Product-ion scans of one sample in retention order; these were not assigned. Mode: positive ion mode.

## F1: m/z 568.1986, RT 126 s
<x>232.0521 262.0582 282.0523 288.0751 291.0764 348.0997 350.0804 352.0814 360.1411 392.1276 393.1317 394.1197 395.1125 396.1191 438.1319 439.1329 440.1254 568.1960</x>
<ab>8.0 12.7 6.1 11.8 6.3 21.6 17.0 9.6 9.2 90.3 16.1 13.6 28.3 9.0 77.8 13.6 6.1 100.0</ab>

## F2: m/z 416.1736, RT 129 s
<x>170.0590 170.0993 190.0503 199.0623 210.0967 215.0598 216.0650 226.0847 228.0674 242.0856 242.1189 270.1147 298.1074 330.1412 340.1551 356.1457 384.1465 416.1712</x>
<ab>4.5 5.1 5.9 4.2 6.1 7.7 8.0 4.7 5.3 8.1 5.9 14.8 4.4 8.3 5.8 10.6 10.3 100.0</ab>

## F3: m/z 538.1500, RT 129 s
<x>218.0385 230.0394 251.0347 261.0777 317.0500 320.0483 334.0874 362.0831 363.0832 364.0754 365.0640 366.0725 367.0641 368.0767 408.0894 409.0919 410.0910 538.1541</x>
<ab>10.4 14.2 16.8 15.5 9.9 11.0 23.7 96.5 26.2 11.4 39.9 33.0 14.2 13.3 100.0 43.7 14.0 46.7</ab>

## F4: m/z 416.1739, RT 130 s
<x>87.0441 158.0620 171.1070 172.0450 212.0783 228.0669 228.1021 238.0846 253.1076 254.1189 256.1421 270.1159 298.1118 330.1357 340.1528 356.1550 384.1494 416.1714</x>
<ab>10.4 8.5 6.5 7.4 5.2 9.9 5.4 6.9 7.3 11.2 6.7 7.4 5.5 11.8 6.1 14.8 20.8 100.0</ab>

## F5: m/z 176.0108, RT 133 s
<x>76.9974 86.0060 86.9942 94.9822 95.0100 95.0608 97.9952 103.9507 104.0155 104.0536 107.0021 109.0238 116.0055 116.9977 125.0118 138.9970 146.0158 147.0079</x>
<ab>14.0 50.1 9.8 5.5 100.0 6.1 6.9 5.0 52.7 4.9 5.3 5.0 25.0 8.1 10.2 5.4 13.5 9.6</ab>

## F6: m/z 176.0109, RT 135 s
<x>77.0006 77.9898 86.0037 86.9932 95.0103 96.0019 102.9556 104.0164 105.0193 107.0016 108.9943 116.0069 116.1419 125.0125 137.0082 146.0076 147.0099</x>
<ab>13.3 5.7 42.7 7.4 100.0 11.5 3.4 40.6 3.4 5.1 3.9 32.7 3.8 7.0 4.7 5.4 3.3</ab>

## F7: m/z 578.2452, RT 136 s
<x>122.0610 148.0411 149.0441 202.0519 482.2197 500.2302 501.2326</x>
<ab>3.6 34.2 3.1 12.3 4.6 100.0 20.2</ab>

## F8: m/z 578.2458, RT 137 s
<x>106.0280 122.0604 148.0402 178.0503 185.1323 202.0523 203.1463 283.1306 325.1056 404.1841 482.2217 483.2199 500.2311 501.2362 502.2360</x>
<ab>3.9 5.3 34.9 3.4 3.1 14.9 3.3 4.4 3.2 3.0 7.4 3.1 100.0 26.2 4.0</ab>

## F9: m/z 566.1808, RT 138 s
<x>166.0876 258.0700 260.0670 286.0619 307.0617 311.0896 348.0664 350.0737 390.1137 391.1144 393.1006 394.1075 401.1424 418.1040 436.1194 437.1251 438.1185 566.1835</x>
<ab>15.5 16.5 9.2 12.2 8.2 16.2 11.7 8.6 97.3 21.8 46.2 24.9 7.4 10.2 100.0 8.9 8.9 75.7</ab>

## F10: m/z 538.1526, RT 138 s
<x>196.0131 220.0182 256.1006 258.0331 259.0335 276.0406 279.0306 286.0236 302.0692 362.0832 364.0662 365.0684 366.0789 372.1110 407.0992 408.0877 409.0921 538.1483</x>
<ab>11.2 14.5 13.6 15.9 13.5 20.2 19.4 12.6 11.3 99.4 17.3 64.8 12.0 20.4 13.0 100.0 12.6 38.0</ab>

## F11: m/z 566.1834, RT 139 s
<x>87.0446 231.0429 258.0689 260.0560 262.0277 286.0671 304.0767 390.1139 391.1170 392.1100 393.0997 394.1037 395.1043 400.1429 418.1081 436.1180 437.1219 566.1829</x>
<ab>11.2 8.5 23.2 6.4 11.3 11.9 12.5 95.4 19.2 15.3 42.9 19.7 9.2 15.4 7.0 100.0 21.6 81.4</ab>

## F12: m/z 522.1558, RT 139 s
<x>87.0455 217.0362 230.0404 232.0559 260.0490 263.0367 264.0421 314.1060 346.0870 347.0912 349.0744 350.0824 351.0731 356.1146 374.0786 392.0913 393.0951 522.1587</x>
<ab>18.6 5.4 5.1 12.7 18.3 12.3 7.9 4.9 68.9 9.8 29.6 15.6 5.1 15.1 6.2 100.0 18.9 30.3</ab>

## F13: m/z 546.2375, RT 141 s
<x>87.0447 171.1078 215.0525 228.1030 242.0839 252.1013 253.1038 254.1245 257.1378 270.1117 330.1379 340.1581 356.1528 357.1547 384.1458 398.1617 416.1734 546.2368</x>
<ab>6.1 1.7 1.9 1.7 3.3 1.6 2.7 2.0 1.7 5.8 2.2 4.3 4.2 2.1 5.5 2.4 12.0 100.0</ab>

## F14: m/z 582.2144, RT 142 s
<x>87.0447 244.0546 276.0776 346.0838 361.1080 362.1160 364.0974 365.1037 366.0990 390.1086 406.1438 407.1455 408.1365 409.1309 452.1488 453.1525 454.1494 582.2123</x>
<ab>5.3 7.1 5.7 10.9 11.8 11.8 26.9 5.5 5.9 5.5 80.4 13.6 6.7 18.5 77.5 14.6 7.0 100.0</ab>

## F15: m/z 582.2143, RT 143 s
<x>87.0440 244.0527 260.0469 276.0802 328.1158 346.0859 361.1108 362.1183 364.0966 365.1021 372.1449 406.1428 407.1503 408.1368 409.1291 452.1507 453.1497 582.2128</x>
<ab>7.9 16.4 7.1 10.8 8.8 15.8 12.2 28.9 30.4 8.7 7.3 92.1 8.3 10.1 17.2 80.0 14.1 100.0</ab>

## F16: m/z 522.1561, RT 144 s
<x>95.0555 169.1005 234.0373 260.0479 260.0923 261.0538 270.0761 314.1068 346.0931 349.0719 350.0806 356.1127 374.0780 392.0952 393.0969 423.4390 504.2801 522.1594</x>
<ab>9.2 10.5 15.1 32.7 16.5 26.5 12.4 17.9 47.2 31.1 21.6 26.2 12.7 100.0 13.2 10.3 9.2 52.0</ab>

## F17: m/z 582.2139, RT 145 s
<x>87.0459 244.0552 328.1171 346.0829 348.0869 361.1103 362.1234 364.0984 365.1030 392.0932 406.1430 407.1510 408.1421 409.1331 452.1479 453.1420 454.1415 582.2119</x>
<ab>9.5 16.3 12.1 17.6 6.3 8.2 15.2 21.3 10.4 9.1 60.9 10.8 8.2 16.5 46.2 6.5 7.5 100.0</ab>

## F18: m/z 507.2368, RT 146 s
<x>180.0692 185.1330 187.1476 203.1470 213.1299 268.1698 286.1795 287.1846 314.1505 314.1799 315.1738 327.1346 332.1864 360.1790 378.1908 443.2180 489.2252 507.2374</x>
<ab>15.2 39.0 17.9 16.2 20.6 17.4 44.7 14.8 17.8 67.7 18.7 18.9 31.0 100.0 27.7 31.8 15.6 29.0</ab>

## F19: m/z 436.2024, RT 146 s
<x>108.0578 145.0785 185.1081 200.1344 235.0980 236.1055 241.1386 249.0818 263.0923 264.1010 280.1190 281.1272 291.0883 319.0852 336.1099 360.1618 405.1830 406.1813</x>
<ab>19.2 19.0 24.7 9.0 100.0 17.2 10.2 12.5 60.4 20.3 40.7 8.9 12.0 23.2 34.2 13.0 59.6 13.3</ab>

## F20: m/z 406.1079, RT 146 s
<x>87.0440 107.0484 154.9420 189.0835 193.0701 242.0808 247.0347 248.0484 260.0485 262.0513 288.0472 307.1073 320.0704 321.0859 329.1631 347.0975 373.1524 406.1060</x>
<ab>8.2 14.6 4.6 5.3 7.5 6.7 26.7 5.4 77.6 4.8 17.9 8.3 36.9 7.6 4.4 4.8 5.7 100.0</ab>

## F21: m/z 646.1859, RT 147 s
<x>125.0010 230.0378 272.0865 282.0103 298.1022 316.1118 317.1153 318.1100 319.0988 326.1406 362.1167 396.0753 470.1150 471.1197 472.1108 492.1783 516.1215 646.1841</x>
<ab>26.7 11.3 9.3 12.5 15.5 100.0 15.7 13.8 24.6 12.8 27.2 14.2 74.5 16.3 8.2 11.7 47.3 97.2</ab>

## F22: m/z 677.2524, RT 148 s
<x>127.0330 185.0998 186.1073 230.0962 314.1800 320.0869 349.0829 360.1876 533.1767 577.1638 578.1631 585.2357 602.2433 603.2459 608.1855 646.2340 647.2335 677.2554</x>
<ab>40.4 77.7 76.3 17.4 17.9 18.0 23.5 53.2 79.5 54.4 18.7 27.9 72.2 20.9 16.8 100.0 32.4 77.6</ab>

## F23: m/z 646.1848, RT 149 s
<x>125.0015 282.0099 284.1293 298.1013 316.1121 317.1158 318.1104 319.0953 320.1069 326.1411 362.1161 396.0794 470.1155 471.1209 492.1853 516.1206 517.1241 646.1850</x>
<ab>31.0 19.7 13.5 14.1 100.0 18.1 21.9 27.2 12.8 15.0 30.8 15.8 81.3 17.3 13.2 47.1 12.4 79.0</ab>

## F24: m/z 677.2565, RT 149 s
<x>70.0668 185.1018 186.1100 213.1267 230.1561 268.1693 314.1731 315.1806 332.1842 348.0648 360.1813 533.1786 548.2537 577.1605 578.1639 602.2400 629.2806 646.2369</x>
<ab>21.0 43.2 45.1 21.1 12.4 12.7 21.0 13.4 12.7 13.8 100.0 22.1 20.7 16.6 16.8 19.8 22.1 32.8</ab>

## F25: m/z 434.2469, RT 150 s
<x>207.0550 234.0886 261.0779 262.0849 263.0930 264.1081 289.0734 290.0835 306.1076 318.0724 334.0960 335.1033 336.1072 378.1960 403.1649 404.1696 406.2545 434.2477</x>
<ab>10.7 11.5 100.0 40.3 17.1 12.4 45.7 13.8 12.3 13.1 95.8 39.0 12.5 10.4 76.4 40.5 10.7 39.0</ab>

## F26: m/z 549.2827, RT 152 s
<x>148.0392 181.0627 219.0773 247.0656 259.0955 265.0798 271.1371 286.0667 293.0742 310.0816 311.0893 312.0770 323.0535 341.1388 373.0945 388.7087 420.1010 549.2836</x>
<ab>6.0 12.6 20.6 8.9 6.4 23.4 5.7 7.5 9.6 7.5 100.0 12.1 7.7 7.8 5.7 6.3 6.0 42.4</ab>

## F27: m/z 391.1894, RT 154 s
<x>186.1153 187.1176 196.0988 198.1222 213.1043 214.1097 241.1016 241.1326 241.8624 242.1075 243.1079 257.1287 258.1331 265.1093 299.1380 355.1674 373.1784 391.1878</x>
<ab>42.7 5.0 7.1 8.5 28.1 5.5 7.2 19.5 4.4 66.5 13.2 95.0 15.6 6.3 5.3 6.4 37.4 100.0</ab>

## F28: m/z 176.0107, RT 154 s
<x>76.9993 77.9927 85.9820 86.0054 87.0010 88.0020 95.0100 96.0017 104.0162 107.0028 108.0028 116.0073 125.0116 129.0063 137.0038 146.0097</x>
<ab>9.0 6.9 3.6 50.3 7.8 3.7 100.0 10.3 37.3 19.0 3.3 33.1 9.5 3.4 3.9 21.4</ab>

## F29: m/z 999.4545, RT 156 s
<x>148.0406 202.0499 266.0846 422.1980 482.2151 500.2322 501.2351 502.2329</x>
<ab>12.3 8.1 3.1 5.7 11.3 100.0 29.0 3.5</ab>

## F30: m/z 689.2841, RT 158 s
<x>135.1083 163.1359 282.1145 294.1166 360.1810 390.1923 391.1961 473.1742 524.2164 536.2489 542.2327 543.2317 596.2687 624.2750 625.2656 642.2808 643.2772 689.2811</x>
<ab>14.7 17.2 16.4 14.0 11.4 25.8 15.9 8.1 11.3 8.8 17.0 9.3 8.4 34.5 22.3 100.0 20.8 41.0</ab>

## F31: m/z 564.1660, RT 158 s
<x>87.0416 219.0738 230.0353 231.0437 302.0599 317.0810 325.1017 326.1113 348.0649 388.0926 389.0986 391.0801 392.0887 398.1197 434.1029 435.1071 436.0986 564.1639</x>
<ab>12.5 11.9 14.6 21.3 17.8 13.7 49.6 11.6 39.3 82.9 16.1 24.9 28.0 13.1 100.0 17.4 16.7 37.8</ab>

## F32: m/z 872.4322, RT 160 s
<x>192.0657 193.0726 194.0773 198.1275 322.1305 323.1333 390.1931 391.1981</x>
<ab>7.0 46.6 6.7 8.9 37.6 9.2 100.0 26.9</ab>

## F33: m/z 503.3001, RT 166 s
<x>208.0189 270.0725 274.0668 296.0975 298.1064 302.1799 314.0654 314.1770 315.0683 330.0911 333.0790 340.1197 358.0867 361.0685 376.0959 397.2062 443.2196 457.2357</x>
<ab>10.0 14.4 12.1 8.0 15.0 9.4 8.0 34.3 9.8 100.0 77.0 20.1 15.2 8.1 23.8 17.4 17.5 39.8</ab>

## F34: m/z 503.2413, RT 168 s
<x>185.1338 238.0297 268.1709 286.1880 298.1138 302.1767 314.1769 315.1765 330.0899 333.0797 358.0828 376.0952 397.2133 398.2237 443.2234 457.2360 471.2139 503.2419</x>
<ab>12.7 15.4 11.2 11.4 15.2 11.6 100.0 8.8 42.2 53.1 11.2 16.3 32.2 12.2 25.1 31.1 12.8 65.0</ab>

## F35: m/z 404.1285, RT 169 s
<x>87.0452 196.0188 220.0180 224.0721 233.0230 247.0401 259.0403 274.0636 275.0728 282.1152 326.1423 358.1200 361.1093 362.1135 368.1491 369.1594 386.1148 404.1273</x>
<ab>12.9 8.9 19.2 6.4 10.6 6.0 6.2 10.4 15.9 8.9 14.1 10.3 100.0 22.7 28.3 7.4 15.1 97.8</ab>

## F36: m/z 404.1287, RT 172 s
<x>87.0428 196.0152 209.0231 220.0182 233.0246 247.0379 259.0363 260.0454 275.0681 282.1166 326.1409 358.1221 361.1104 362.1135 368.1494 369.1605 386.1183 404.1273</x>
<ab>9.2 9.0 6.1 15.4 9.0 5.7 7.3 6.8 19.0 5.2 9.6 5.3 94.4 17.7 28.1 9.1 5.4 100.0</ab>

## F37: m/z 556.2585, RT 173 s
<x>109.0264 109.1014 127.0412 145.0529 148.0413 200.0664 237.0936 254.0848 271.1582 273.0891 358.1283 360.1164 368.1537 390.1437 408.0929 426.1162 536.1832 556.2534</x>
<ab>26.0 18.8 14.2 11.6 51.1 13.7 10.7 18.7 15.0 14.4 23.1 13.4 32.2 14.2 24.0 17.4 10.5 100.0</ab>

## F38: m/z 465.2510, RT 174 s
<x>119.0822 131.0563 159.0771 159.1166 161.0644 167.0690 173.0970 199.1197 203.1078 213.1290 260.1049 286.1566 307.1573 313.1546 348.1082 349.1242 383.1927 433.2261</x>
<ab>25.0 16.1 24.1 18.3 16.2 19.7 19.7 16.6 27.4 23.7 30.0 18.0 19.9 17.4 100.0 24.4 17.8 22.9</ab>

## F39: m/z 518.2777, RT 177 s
<x>105.0694 133.0646 144.0934 155.0358 157.1036 159.0823 159.1175 161.0611 163.0377 177.0565 179.0724 187.1125 189.0559 207.0651 247.1028 344.1068 347.0898 390.1111</x>
<ab>29.2 24.7 22.5 34.5 20.9 26.9 100.0 20.6 19.1 26.7 27.4 22.6 20.7 25.5 21.2 97.7 28.5 25.8</ab>

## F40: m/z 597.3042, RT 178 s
<x>93.0729 107.0872 144.0942 147.0820 159.1168 172.0893 179.0712 181.0511 187.1128 189.0580 207.0710 219.1414 247.0970 249.1453 395.1843 423.1833 455.2067 456.2074</x>
<ab>22.5 18.8 18.6 19.7 100.0 30.3 26.6 22.5 32.4 31.7 22.2 41.7 18.9 23.7 20.3 22.8 29.8 18.4</ab>

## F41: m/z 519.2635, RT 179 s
<x>119.0839 131.0850 145.0647 145.1027 149.0941 159.1184 163.0769 175.1133 185.1023 191.0719 207.0647 211.1196 304.1298 344.1046 346.1056 347.0955 372.0970 390.1186</x>
<ab>28.5 26.5 27.7 36.4 31.5 42.0 51.4 70.2 42.4 52.0 61.7 27.6 30.0 100.0 26.4 64.9 25.8 59.0</ab>

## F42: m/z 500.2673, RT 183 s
<x>119.0858 122.0675 123.0449 133.0645 138.0564 147.0803 157.1029 159.1143 160.0876 168.0665 175.1133 176.0735 191.0591 192.0679 218.0841 294.1334 418.2027 468.2487</x>
<ab>30.9 23.4 47.8 25.9 100.0 41.2 36.8 36.5 26.0 27.7 40.6 42.8 23.3 23.3 37.5 31.7 26.3 35.8</ab>

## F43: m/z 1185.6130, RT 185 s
<x>123.0472 138.0534 157.1018 158.1091 159.1191 160.1261 166.0480 175.1119 186.1042 187.1101 192.1041 219.1381 282.1410 408.2177 436.2147 468.2384 469.2492 500.2637</x>
<ab>42.9 29.6 39.1 32.3 100.0 29.9 46.4 30.0 29.0 52.3 40.9 47.2 53.2 51.8 62.1 69.5 50.9 77.1</ab>

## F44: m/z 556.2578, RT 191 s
<x>106.0349 147.8530 148.0389 149.0556 171.1165 200.0665 201.0943 202.0582 218.0534 223.0748 273.0944 338.1193 346.2454 407.2549 442.2377 471.2470 525.2143 556.2524</x>
<ab>8.7 4.3 43.8 5.9 4.1 3.7 4.0 3.5 6.5 5.7 5.1 4.4 4.0 4.1 4.4 4.3 4.8 100.0</ab>

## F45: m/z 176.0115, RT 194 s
<x>85.9607 86.0051 86.0588 86.9967 95.0099 95.9991 98.0051 104.0144 108.1221 109.9890 116.0060 125.0120 134.9408 137.0028 146.0109</x>
<ab>7.0 24.9 7.9 5.6 100.0 5.7 3.8 37.6 4.6 10.2 34.7 15.3 7.2 8.0 5.2</ab>

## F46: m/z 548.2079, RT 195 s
<x>101.0605 372.1367 373.1422 374.1352 375.1229 376.1257 377.1191 382.1655 383.1755 400.1313 418.1419 419.1451 420.1476 548.2052</x>
<ab>60.4 100.0 15.6 7.6 33.8 8.9 6.4 3.7 4.4 4.7 47.9 9.3 3.8 45.2</ab>

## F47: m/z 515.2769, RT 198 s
<x>181.0610 219.0775 220.0781 247.0710 265.0817 293.0786 310.0811 311.0879 312.0951 515.2740</x>
<ab>10.7 12.0 3.1 14.9 20.8 13.9 16.7 100.0 11.4 22.1</ab>

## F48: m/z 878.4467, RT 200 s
<x>97.1037 125.0201 187.1509 293.2125 349.0922 359.7685 369.2318 531.2526 574.2233 658.3063 716.2438 717.3337 760.4186 815.4255 816.4473 817.4205 860.8002 878.4359</x>
<ab>3.7 4.1 4.7 3.8 4.1 3.3 4.1 3.0 3.8 4.9 3.0 9.0 3.2 11.2 3.2 7.7 3.3 100.0</ab>

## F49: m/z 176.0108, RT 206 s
<x>76.9947 77.9871 78.9951 86.0034 93.0750 95.0097 95.9986 97.0065 97.9168 102.9555 104.0154 107.0032 116.0072 118.0014 125.0102 146.0132</x>
<ab>15.6 4.9 4.7 37.0 4.7 100.0 5.3 7.2 4.4 4.3 51.0 4.7 53.9 7.0 37.4 8.6</ab>

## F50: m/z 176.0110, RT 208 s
<x>79.0209 86.0054 86.9923 89.0130 95.0096 96.0020 97.0095 97.9953 99.0060 100.9384 104.0151 105.0144 107.0036 109.9831 116.0076 125.0105 127.0020 146.0108</x>
<ab>4.0 26.1 10.7 4.5 100.0 15.1 5.0 4.2 4.6 4.0 21.1 4.1 6.8 4.1 24.6 12.5 3.1 8.2</ab>

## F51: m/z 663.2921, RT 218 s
<x>166.0432 187.1501 188.1504 198.0932 221.8140 232.1669 300.1260 308.9525 316.1588 338.1737 382.1627 396.1821 437.2419 479.2197 525.0750 525.2221 526.2207 663.2855</x>
<ab>4.6 8.8 5.2 2.8 3.0 4.1 3.4 3.8 2.9 10.9 3.3 6.1 2.6 3.2 2.7 27.0 6.3 100.0</ab>

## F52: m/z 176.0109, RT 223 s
<x>70.9777 74.9743 76.9987 86.0020 88.0032 94.0502 95.0087 96.0008 97.9935 99.0980 104.0155 109.9676 109.9864 116.0061 116.9936 125.0117 146.0051</x>
<ab>9.4 3.1 8.2 42.7 4.1 5.3 100.0 12.0 3.7 3.3 40.9 4.2 3.3 25.9 4.8 10.8 9.2</ab>

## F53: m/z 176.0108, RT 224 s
<x>76.9977 77.9894 80.0239 86.0023 86.9945 95.0099 95.9999 104.0152 106.9970 107.9871 109.9871 116.0064 125.0080 137.0022 146.0083</x>
<ab>11.2 5.4 3.7 29.9 7.7 100.0 15.2 49.5 3.7 4.0 3.4 4.8 3.8 4.9 9.3</ab>

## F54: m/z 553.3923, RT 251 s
<x>105.0704 107.0873 137.0989 143.0845 145.0314 145.1027 159.1140 161.0977 169.1040 173.1328 185.1351 199.1473 211.1454 223.1671 251.1638 267.2059 269.1775 285.2212</x>
<ab>44.8 28.8 35.7 17.0 19.0 25.0 33.3 18.0 20.5 24.0 26.9 18.0 19.2 18.4 44.6 26.5 26.4 100.0</ab>

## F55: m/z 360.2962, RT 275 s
<x>79.0222 83.0867 95.0854 97.1016 100.0800 101.0781 109.1035 111.0839 114.0892 125.0978 184.1828 209.1895 212.0453 247.2460 259.1321 265.2504 282.2822 283.2858</x>
<ab>100.0 10.6 13.8 12.8 6.8 5.4 8.6 12.3 5.7 5.7 6.1 6.5 7.2 23.3 7.0 12.4 65.1 10.9</ab>

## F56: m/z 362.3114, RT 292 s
<x>79.0217 102.0917 284.2973 285.2997</x>
<ab>22.7 3.1 100.0 14.9</ab>

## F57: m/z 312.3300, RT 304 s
<x>88.0784 117.0343 144.0918 159.0420 164.8846 230.0914 256.2702 257.2636 272.2954 312.3265</x>
<ab>15.7 6.7 8.1 4.4 4.3 6.6 11.8 6.4 4.7 100.0</ab>

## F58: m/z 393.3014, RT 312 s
<x>72.0913 150.0284 151.0306 210.1930 224.8965 281.1784 292.7874 312.3324 329.1010 372.1938 393.3003</x>
<ab>2.2 4.6 1.3 1.6 1.3 12.8 2.3 4.8 1.8 1.5 100.0</ab>

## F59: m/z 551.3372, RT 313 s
<x>91.0552 147.1197 173.0331 179.1451 210.1402 229.1010 249.0679 298.3246 305.0050 305.1327 306.1432 361.1934 362.1872 417.2570 418.2654 473.3167 474.3208</x>
<ab>3.6 9.9 4.8 3.4 3.0 3.1 62.7 4.2 5.1 56.2 8.2 100.0 14.1 80.1 11.3 82.7 20.7</ab>

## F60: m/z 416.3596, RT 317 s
<x>78.9967 79.0220 83.0866 97.1012 100.0741 113.1369 114.0927 128.1037 135.1172 149.1315 170.1571 182.1652 198.1850 212.2014 246.1429 303.3041 338.3417 339.3506</x>
<ab>8.6 100.0 9.8 11.9 6.9 11.9 11.6 4.6 7.1 5.5 5.9 5.7 8.3 12.5 4.8 12.0 30.9 4.5</ab>

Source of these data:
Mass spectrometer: Maxis II HD Bruker q-TOF
This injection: material: 10-hydroxy-7,9-dimethyl-1,3,4,4a,7,7a-hexahydrobenzo[e]naphthalene-2,8,11-trione; run type: standard
Study: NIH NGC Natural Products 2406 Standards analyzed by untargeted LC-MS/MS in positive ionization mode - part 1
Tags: Natural Products, NIH, Standards, Spectral libraries, Pure compounds
